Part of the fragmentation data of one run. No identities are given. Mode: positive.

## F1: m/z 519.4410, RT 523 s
Peak m/z = 517.4116, 517.3775, 516.3436, 353.2994, 285.2389, 264.2695, 244.2052, 220.1660, 164.1505, 161.1221
INTENSITY = 637, 991, 1000, 557, 725, 584, 566, 593, 610, 628

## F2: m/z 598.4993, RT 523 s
Peak m/z = 598.5067, 581.5112, 580.4946, 342.3095, 332.2364, 314.2287, 297.2394, 279.2285, 258.2050, 240.1927
INTENSITY = 404, 196, 475, 167, 148, 271, 211, 187, 177, 1000

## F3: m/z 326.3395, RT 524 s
Peak m/z = 326.3421, 324.3236, 309.2157, 257.2714, 256.2520, 211.0988, 207.1365, 157.0862, 155.1360, 95.0899
INTENSITY = 1000, 81, 52, 54, 160, 88, 59, 138, 61, 53

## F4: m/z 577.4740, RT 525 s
Peak m/z = 575.4309, 559.4637, 295.2239, 295.1895, 277.2083, 265.2440, 249.2156, 195.1359, 189.1122, 173.1169
INTENSITY = 809, 171, 1000, 257, 806, 246, 155, 173, 239, 237

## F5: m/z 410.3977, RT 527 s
Peak m/z = 410.3980, 408.3666, 340.3290, 239.2333, 201.1911, 174.1489, 173.1746, 172.1671, 127.1176, 121.0781
INTENSITY = 570, 164, 65, 148, 65, 76, 160, 1000, 80, 86

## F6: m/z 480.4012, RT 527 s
Peak m/z = 480.3981, 478.4257, 464.4391, 267.2764, 264.2632, 264.2441, 252.2707, 242.1813, 224.1648, 196.1357
INTENSITY = 150, 174, 247, 242, 285, 294, 191, 217, 1000, 298

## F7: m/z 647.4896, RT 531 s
Peak m/z = 647.4857, 645.4854, 645.4175, 391.2504, 339.2895, 337.1057, 335.2210, 313.2658, 260.1877, 165.1259
INTENSITY = 1000, 121, 44, 44, 52, 110, 44, 38, 39, 42

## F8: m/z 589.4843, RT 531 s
Peak m/z = 589.4824, 587.4186, 572.4846, 571.4705, 313.2838, 306.2072, 297.2805, 295.2610, 277.2103, 109.0996
INTENSITY = 1000, 163, 180, 193, 123, 131, 125, 139, 312, 123

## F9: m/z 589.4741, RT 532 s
Peak m/z = 589.4716, 587.4511, 587.3859, 571.4668, 335.2206, 323.2066, 317.1750, 311.2585, 261.2203, 202.1602
INTENSITY = 1000, 172, 110, 216, 146, 135, 165, 322, 234, 101

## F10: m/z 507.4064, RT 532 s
Peak m/z = 507.4057, 505.3880, 505.3422, 490.4578, 264.2708, 252.1510, 242.1654, 239.2294, 224.1572, 95.0880
INTENSITY = 1000, 299, 182, 104, 126, 81, 78, 79, 169, 77

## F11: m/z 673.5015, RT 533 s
Peak m/z = 673.4949, 671.4910, 670.5063, 654.5135, 617.5231, 391.2400, 391.2127, 377.3302, 339.2817, 335.2193
INTENSITY = 1000, 77, 13, 13, 14, 36, 21, 19, 18, 38

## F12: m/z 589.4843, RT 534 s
Peak m/z = 589.4858, 587.4647, 571.4756, 431.3874, 311.2583, 269.2136, 210.1936, 173.1252, 151.1536, 109.0990
INTENSITY = 1000, 90, 131, 94, 96, 108, 81, 83, 121, 103

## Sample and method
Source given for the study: environmental samples
Acquired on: maXis
Run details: setting: semi-arid steppe facility; material: soil swab near human cadaver; treatment: cadaver decomposition; method: reverse phase C18, positive ESI, maXis II
Data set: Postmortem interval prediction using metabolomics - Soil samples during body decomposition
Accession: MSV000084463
